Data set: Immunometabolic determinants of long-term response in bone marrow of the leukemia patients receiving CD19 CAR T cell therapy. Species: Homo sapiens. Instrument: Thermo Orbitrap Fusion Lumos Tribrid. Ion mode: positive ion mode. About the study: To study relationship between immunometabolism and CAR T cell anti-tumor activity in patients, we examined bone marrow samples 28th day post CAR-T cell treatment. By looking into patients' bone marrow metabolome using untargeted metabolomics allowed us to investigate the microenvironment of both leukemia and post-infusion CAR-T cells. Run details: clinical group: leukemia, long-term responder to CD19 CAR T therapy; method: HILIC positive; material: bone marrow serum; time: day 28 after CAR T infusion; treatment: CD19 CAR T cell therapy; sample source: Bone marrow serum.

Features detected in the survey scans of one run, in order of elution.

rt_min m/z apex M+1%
1.22 372.2593 7.8e5 -
1.22 482.3597 6.9e5 -
1.22 256.1694 6.0e5 -
1.22 508.3400 4.4e5 -
1.22 416.2853 3.2e5 -
1.22 209.1383 3.2e5 -
1.22 86.0600 2.7e5 -
1.23 219.1746 2.8e5 -
1.24 384.7721 8.7e5 49
1.24 156.1383 2.5e5 -
1.25 256.8506 6.4e5 -
1.25 485.3586 4.5e5 -
1.25 415.2116 3.8e5 -
1.25 352.3061 3.1e5 -
1.25 794.6051 2.6e5 -
1.25 108.0807 1.9e5 -
1.25 97.0760 1.5e6 -
1.25 346.2225 6.1e5 -
1.25 111.0916 5.5e5 -
1.25 264.1463 3.3e5 -
1.25 99.0916 3.0e5 -
1.25 267.1423 2.8e5 -
1.25 468.3896 2.2e5 -
1.25 225.1346 2.2e5 -
1.25 400.0771 1.8e5 -
1.26 238.1438 1.1e6 -
1.26 400.2907 5.0e5 -
1.26 217.1045 2.9e5 -
1.26 281.1959 2.4e5 -
1.27 199.1693 9.5e5 -
1.27 181.1588 8.3e5 -
1.27 292.1183 3.1e5 -
1.27 203.0815 2.8e5 -
1.27 298.0858 2.6e5 -
1.27 202.2165 2.6e5 -
1.27 218.1541 2.6e5 -
1.27 111.0553 1.7e5 -
1.28 288.2535 1.7e6 22
1.28 484.2541 5.3e5 -
1.28 163.1481 5.2e5 -
1.28 264.1755 4.5e5 -
1.28 461.2072 2.9e5 -
1.28 308.2798 2.9e5 -
1.28 354.3369 2.8e5 -
1.28 250.0253 2.3e5 -
1.28 424.3631 2.3e5 -
1.28 416.2283 1.8e5 -
1.28 214.1802 1.8e5 -
1.29 211.1231 4.8e5 -
1.29 258.2064 3.5e5 -
1.29 267.0836 2.2e5 -
1.29 234.1491 2.1e5 -
1.29 280.2636 1.6e5 -
1.30 271.1441 1.0e6 -
1.30 241.0973 9.4e5 -
1.30 123.0997 8.3e5 -
1.30 400.2541 6.6e5 -
1.30 225.1024 6.4e5 -
1.30 255.1128 6.1e5 -
1.30 490.2800 6.0e5 -
1.30 253.0973 5.5e5 -
1.30 121.0648 4.7e5 -
1.30 130.0863 2.9e5 -
1.30 122.0936 2.8e5 -
1.30 87.0440 2.5e5 -
1.30 84.0637 1.8e5 -
1.30 196.1261 1.7e5 -
1.30 279.1342 1.7e5 -
1.31 301.1185 5.9e5 -
1.31 171.1379 4.1e5 -
1.31 444.3169 3.8e5 -
1.31 594.5085 3.1e5 -
1.31 362.1574 3.0e5 -
1.31 242.2116 2.1e5 -
1.32 178.2899 1.3e6 -
1.32 313.2739 9.8e5 -
1.32 592.4935 6.8e5 -
1.32 460.2037 6.4e5 -
1.32 203.0620 5.2e5 -
1.32 243.1830 5.0e5 -
1.32 619.4903 4.8e5 -
1.32 153.1274 4.6e5 -
1.32 280.1544 4.3e5 -
1.32 235.2422 3.3e5 -
1.32 325.2221 3.1e5 -
1.32 156.0683 2.4e5 -
1.32 336.3110 2.1e5 -
1.33 245.2265 1.9e6 18
1.33 573.4514 9.8e5 -
1.33 495.4044 8.1e5 -
1.33 298.2460 8.0e5 -
1.33 558.4730 6.9e5 -
1.33 179.1431 6.3e5 -
1.33 121.1011 5.2e5 -
1.33 293.2115 4.8e5 -
1.33 421.3680 4.8e5 -
1.33 427.1669 4.8e5 -
1.33 79.0416 3.7e5 -
1.33 165.1274 3.3e5 -
1.33 555.4413 3.3e5 -
1.33 295.1373 3.3e5 -
1.33 211.1694 3.1e5 -
1.33 169.1223 2.8e5 -
1.33 313.2375 2.6e5 -
1.33 457.3683 2.4e5 -
1.34 614.5348 1.9e6 44
1.34 118.0651 1.9e6 -
1.34 597.5082 1.8e6 37
1.34 91.0542 1.7e6 -
1.34 95.0855 1.7e6 -
1.34 449.3628 1.3e6 32
1.34 109.1011 1.3e6 -
1.34 561.4868 1.2e6 37
1.34 81.0698 1.1e6 -
1.34 547.4357 8.5e5 -
1.34 505.4249 7.2e5 44
1.34 312.1149 6.1e5 -
1.34 529.4254 6.0e5 -
1.34 617.4754 5.2e5 -
1.34 135.1168 5.1e5 -
1.34 536.4309 4.3e5 -
1.34 193.1587 4.3e5 -
1.34 151.1117 3.9e5 -
1.34 476.3819 3.8e5 -
1.34 195.1379 3.3e5 -
1.34 93.0699 3.2e5 -
1.34 109.0648 3.2e5 -
1.34 533.4564 3.0e5 -
1.34 589.4462 2.9e5 -
1.34 592.4655 2.9e5 -
1.34 198.1851 2.6e5 -
1.34 167.1067 2.6e5 -
1.34 191.0702 2.5e5 -
1.34 97.1012 2.4e5 -
1.34 506.2747 2.1e5 -
1.34 396.3471 1.9e5 -
1.34 115.0754 1.8e5 -
1.35 415.3574 1.5e6 -
1.35 557.4566 1.3e6 -
1.35 431.3520 9.5e5 -
1.35 105.0698 9.1e5 -
1.35 493.3887 8.2e5 38
1.35 80.0494 6.4e5 -
1.35 133.1012 6.2e5 -
1.35 107.0855 6.0e5 -
1.35 549.4515 5.9e5 -
1.35 209.1536 5.4e5 -
1.35 123.0804 5.2e5 -
1.35 484.3996 5.0e5 -
1.35 253.2164 5.0e5 -
1.35 451.3783 4.5e5 -
1.35 208.1696 4.4e5 -
1.35 488.3429 4.1e5 -
1.35 147.0804 4.0e5 -
1.35 463.3780 4.0e5 -
1.35 293.2478 3.6e5 -
1.35 175.1482 3.6e5 -
1.35 265.2163 3.5e5 -
1.35 489.3572 3.4e5 -
1.35 305.2476 3.3e5 -
1.35 531.4410 3.0e5 -
1.35 586.5048 3.0e5 -
1.35 545.4199 3.0e5 -
1.35 111.0804 3.0e5 -
1.35 336.3262 2.9e5 -
1.35 139.1117 2.8e5 -
1.35 510.4155 2.6e5 -
1.35 608.4891 2.6e5 -
1.35 419.3885 2.4e5 -
1.35 375.3260 2.2e5 -
1.35 321.2790 2.1e5 -
1.35 333.2793 2.0e5 -
1.35 394.3527 2.0e5 -
1.35 84.0808 1.9e5 -
1.36 225.1851 1.7e6 -
1.36 266.1387 1.6e6 -
1.36 610.5041 1.5e6 42
1.36 207.1744 1.5e6 -
1.36 315.2532 1.4e6 -
1.36 295.2270 1.4e6 22
1.36 447.3471 1.3e6 33
1.36 454.1147 1.3e6 -
1.36 223.1694 1.3e6 -
1.36 421.3317 1.1e6 -
1.36 419.3523 1.0e6 23
1.36 261.2214 9.9e5 -
1.36 491.3729 8.8e5 36
1.36 189.1638 8.2e5 -
1.36 119.0855 8.1e5 -
1.36 389.3416 7.6e5 -
1.36 439.3418 7.5e5 -
1.36 197.1900 7.1e5 -
1.36 567.4617 6.9e5 -
1.36 475.3783 6.4e5 -
1.36 291.2320 6.2e5 -
1.36 262.1439 6.2e5 -
1.36 123.1168 5.7e5 -
1.36 417.3366 5.5e5 -
1.36 161.1325 5.5e5 -
1.36 147.1169 5.3e5 -
1.36 377.3415 4.8e5 -
1.36 97.0648 4.4e5 -
1.36 433.3315 4.2e5 -
1.36 473.3627 4.0e5 -
1.36 407.3158 3.6e5 -
1.36 413.3416 3.5e5 -
1.36 137.0961 3.4e5 -
1.36 551.4667 3.4e5 -
1.36 399.3264 3.2e5 -
1.36 205.1586 3.2e5 -
1.36 149.1325 3.1e5 -
1.36 441.3576 2.9e5 -
1.36 453.3576 2.9e5 -
1.36 197.1536 2.8e5 -
1.36 155.1066 2.7e5 -
1.36 135.0804 2.7e5 -
1.36 375.3621 2.6e5 -
1.36 125.0960 2.5e5 -
1.36 307.2636 2.4e5 -
1.36 89.0597 2.4e5 -
1.36 137.1324 2.3e5 -
1.36 159.1168 2.2e5 -
1.36 609.4712 2.1e5 -
1.36 239.1643 2.0e5 -
1.36 367.2375 1.8e5 -
1.36 396.1983 1.7e5 -
1.37 123.0552 1.9e6 -
1.37 465.3574 1.7e6 34
1.37 403.3572 1.7e6 31
1.37 178.2904 9.2e5 -
1.37 517.3887 8.7e5 51
1.37 380.1678 6.2e5 -
1.37 429.3367 6.2e5 -
1.37 401.3419 6.1e5 41
1.37 482.3841 6.1e5 40
1.37 258.0908 5.4e5 -
1.37 431.3161 5.2e5 -
1.37 106.0651 3.8e5 -
1.37 391.2843 3.6e5 -
1.37 403.3210 3.5e5 -
1.37 251.1852 3.4e5 -
1.37 173.1325 3.0e5 -
1.37 569.4772 3.0e5 -
1.37 172.1332 2.9e5 -
1.37 330.2640 2.8e5 -
1.37 461.3632 2.8e5 -
1.37 554.4417 2.7e5 -
1.37 427.3209 2.5e5 -
1.37 131.0855 2.3e5 -
1.37 449.3259 2.1e5 -
1.38 294.1339 1.7e6 -
1.38 463.3419 1.3e6 29
1.38 386.2751 8.9e5 -
1.38 591.4616 7.9e5 -
1.38 537.4147 7.7e5 46
1.38 477.3938 6.2e5 -
1.38 445.3314 5.7e5 -
1.38 499.3786 5.2e5 -
1.38 419.3160 4.4e5 -
1.38 479.3368 4.4e5 -
1.38 574.4550 4.1e5 -
1.38 437.3262 4.0e5 -
1.38 416.2644 3.7e5 -
1.38 584.4887 3.1e5 -
1.38 432.3554 3.1e5 -
1.38 480.3683 2.9e5 -
1.38 393.3004 2.7e5 -
1.38 451.3418 2.5e5 -
1.38 349.3102 2.4e5 -
1.38 515.3719 2.3e5 -
1.38 511.3994 2.1e5 -
1.38 391.3208 2.0e5 -
1.39 445.1776 1.0e6 35
1.39 266.1655 9.4e5 -
1.39 535.3991 8.8e5 30
1.39 501.3941 6.9e5 -
1.39 112.0757 6.8e5 -
1.39 483.3678 5.3e5 -
1.39 264.1429 5.3e5 -
1.39 267.1802 4.8e5 -
1.39 532.3693 4.6e5 -
1.39 509.3825 4.4e5 -
1.39 485.4002 4.3e5 -
1.39 507.3674 4.1e5 -
1.39 533.3835 3.5e5 -
1.39 361.2738 3.4e5 -
1.39 235.2060 2.9e5 -
1.39 512.4320 2.8e5 -
1.39 461.3262 2.7e5 -
1.39 335.2945 2.4e5 -
1.39 417.3732 2.1e5 -
1.40 114.0913 1.6e6 -
1.40 519.4043 1.5e6 40
1.40 379.2843 1.4e6 30
1.40 405.3363 6.1e5 -
1.40 356.1681 5.5e5 -
1.40 128.1069 5.2e5 -
1.40 166.0975 4.4e5 -
1.40 387.3256 3.6e5 -
1.40 395.2063 3.4e5 -
1.40 561.4128 3.2e5 -
1.40 247.0884 3.2e5 -
1.40 294.2065 2.5e5 -
1.40 265.1795 2.3e5 -
1.40 354.3368 2.3e5 -
1.40 287.1103 2.3e5 -
1.40 343.2631 2.2e5 -
1.40 339.2893 2.0e5 -
1.41 107.0491 1.9e6 -
1.41 149.0961 1.8e6 12
1.41 377.1664 1.4e6 30
1.41 430.3011 1.1e6 -
1.41 556.4569 6.6e5 -
1.41 165.1134 5.4e5 -
1.41 391.1670 5.0e5 -
1.41 177.0910 3.2e5 -
1.41 106.0862 2.7e5 -
1.41 301.0896 2.6e5 -
1.41 424.3635 1.9e5 -
1.41 125.0903 1.7e5 -
1.41 250.1439 1.6e5 -
1.42 523.4346 1.4e6 34
1.42 328.2331 1.3e6 -
1.42 311.2066 7.0e5 -
1.42 541.4453 6.5e5 33
1.42 144.9821 6.2e5 -
1.42 487.3990 5.9e5 -
1.42 460.1867 4.2e5 -
1.42 249.1599 4.1e5 -
1.42 264.1463 3.6e5 -
1.42 184.0605 3.5e5 -
1.42 461.2071 2.8e5 -
1.42 153.1274 2.7e5 -
1.42 396.3468 2.3e5 -
1.42 283.0787 2.2e5 -
1.42 363.2895 2.2e5 -
1.42 531.3675 2.0e5 -
1.42 309.2061 1.8e5 -
1.43 219.0765 1.1e6 -
1.43 311.2221 3.6e5 -
1.43 171.0553 3.6e5 -
1.43 221.1538 3.2e5 -
1.43 407.3520 3.0e5 -
1.43 281.1392 2.9e5 -
1.43 277.1546 2.6e5 -
1.43 425.3628 2.6e5 -
1.43 101.0597 1.8e5 -
1.43 381.1711 1.7e5 -
1.43 372.2592 1.7e6 -
1.43 284.1154 1.3e6 -
1.43 416.2281 9.4e5 -
1.43 352.3211 6.1e5 -
1.43 243.1129 3.7e5 -
1.43 465.3217 3.6e5 -
1.43 243.0551 2.8e5 -
1.43 487.3387 2.8e5 -
1.43 392.1253 2.5e5 -
1.43 390.1093 2.4e5 -
1.44 132.0443 1.4e6 -
1.44 416.2856 1.2e6 -
1.44 158.0600 1.0e6 -
1.44 253.1646 9.9e5 -
1.44 122.0836 2.5e5 -
1.44 313.1549 1.8e5 -
1.44 180.1019 1.6e5 -
1.44 122.0991 1.6e5 -
1.45 169.0607 6.4e5 -
1.45 498.3791 4.5e5 -
1.45 481.3512 4.5e5 -
1.45 179.1179 2.4e5 -
1.45 178.1227 2.1e5 -
1.45 94.0651 2.0e5 -
1.46 460.3116 3.5e5 -
1.46 146.9803 3.4e5 -
1.46 286.0980 2.8e5 -
1.46 459.3677 2.6e5 -
1.46 198.1488 2.2e5 -
1.46 153.1386 1.7e5 -
1.46 485.2574 1.7e5 -
1.46 788.6126 1.7e5 -
1.47 314.2175 5.2e5 -
1.47 205.1335 4.6e5 -
1.47 248.1282 4.4e5 -
1.47 297.1909 4.1e5 -
1.47 97.0396 3.0e5 -
1.47 148.0756 2.1e5 -
1.48 156.1383 3.3e5 -
1.48 504.3390 2.0e5 -
1.48 531.3635 1.7e5 -
1.48 86.0600 1.7e5 -
1.49 100.0756 1.2e6 -
1.49 185.0744 1.0e6 -
1.49 122.0838 4.4e5 -
1.50 244.1908 1.2e6 15
1.50 198.1852 3.6e5 -
1.51 358.2434 4.0e5 -
1.51 109.0760 3.0e5 -
1.51 485.3830 2.1e5 -
1.51 176.1069 1.6e5 -
1.52 124.0869 1.9e6 -
